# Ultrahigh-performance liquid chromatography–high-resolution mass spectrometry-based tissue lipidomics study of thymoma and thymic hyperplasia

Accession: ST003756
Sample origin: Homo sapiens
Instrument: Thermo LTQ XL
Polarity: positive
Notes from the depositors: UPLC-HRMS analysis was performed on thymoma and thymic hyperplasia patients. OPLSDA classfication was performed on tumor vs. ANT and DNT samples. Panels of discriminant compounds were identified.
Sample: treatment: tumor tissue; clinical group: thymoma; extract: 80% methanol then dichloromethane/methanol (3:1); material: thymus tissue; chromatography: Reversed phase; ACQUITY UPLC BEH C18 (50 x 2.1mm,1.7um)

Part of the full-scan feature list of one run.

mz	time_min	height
904.917	17.28	1.4e4
618.171	17.28	1.4e4
877.208	17.28	1.3e4
876.482	17.28	1.2e4
577.486	17.28	1.2e4
103.429	17.29	1.1e5
956.860	17.29	9.7e4
881.753	17.29	8.0e4
902.876	17.29	4.8e4
196.793	17.29	4.2e4
273.493	17.29	3.3e4
198.683	17.29	3.1e4
877.908	17.29	2.5e4
851.816	17.29	2.5e4
877.096	17.29	1.8e4
577.479	17.29	1.4e4
881.810	17.29	1.2e4
750.540	17.31	7.3e4
858.790	17.31	6.3e4
103.540	17.31	5.9e4
923.742	17.31	2.1e4
198.681	17.31	1.7e4
884.803	17.31	1.7e4
528.306	17.32	7.5e4
832.773	17.32	2.7e4
810.599	17.32	1.3e4
909.773	17.32	1.2e4
856.742	17.32	1.2e4
196.794	17.34	3.3e4
980.860	17.35	2.0e4
886.819	17.37	1.9e4
982.876	17.38	2.6e4
860.805	17.38	2.5e4
834.788	17.38	1.9e4
944.860	17.40	3.8e4
478.291	17.40	3.2e4
838.785	17.41	1.1e5
504.306	17.43	1.7e4
857.755	17.45	2.0e4
738.539	17.46	1.2e4
776.556	17.48	5.2e4
984.890	17.50	2.3e4
106.543	17.50	1.5e4
904.925	17.50	1.3e4
935.799	17.50	1.2e4
956.861	17.51	1.1e5
103.429	17.51	9.1e4
103.541	17.51	5.4e4
103.764	17.53	7.4e4
905.865	17.53	3.3e4
925.758	17.53	2.1e4
196.791	17.53	1.7e4
496.338	17.53	1.2e4
226.211	17.53	1.2e4
909.784	17.54	5.2e4
100.873	17.54	2.7e4
778.573	17.54	2.0e4
904.791	17.56	2.3e4
883.770	17.56	2.2e4
909.854	17.56	1.6e4
1130.942	17.56	1.2e4
860.805	17.57	4.4e4
886.819	17.57	2.3e4
834.788	17.57	2.2e4
1104.925	17.57	1.7e4
906.869	17.57	1.7e4
196.788	17.57	1.6e4
174.160	17.61	1.2e5
132.101	17.61	1.2e5
702.541	17.61	7.1e4
888.835	17.62	2.6e4
728.556	17.62	1.4e4
862.820	17.64	4.3e4
836.804	17.64	2.4e4
890.850	17.64	1.7e4
892.830	17.66	6.7e4
918.845	17.66	6.6e4
866.815	17.66	2.9e4
946.876	17.66	2.7e4
478.290	17.67	1.2e4
100.986	17.71	2.0e4
530.322	17.74	4.7e4
984.891	17.74	1.4e4
958.877	17.76	1.1e5
116.143	17.76	6.4e4
986.907	17.76	3.6e4
103.653	17.76	3.1e4
103.764	17.76	1.7e4
780.587	17.76	1.4e4
132.101	17.79	1.2e5
100.874	17.79	2.4e4
100.762	17.81	3.9e4
103.877	17.81	1.9e4
504.511	17.84	1.4e4
480.306	17.86	1.6e4
890.850	17.86	1.4e4
730.571	17.86	1.3e4
864.835	17.89	1.3e4
118.086	17.91	1.2e5
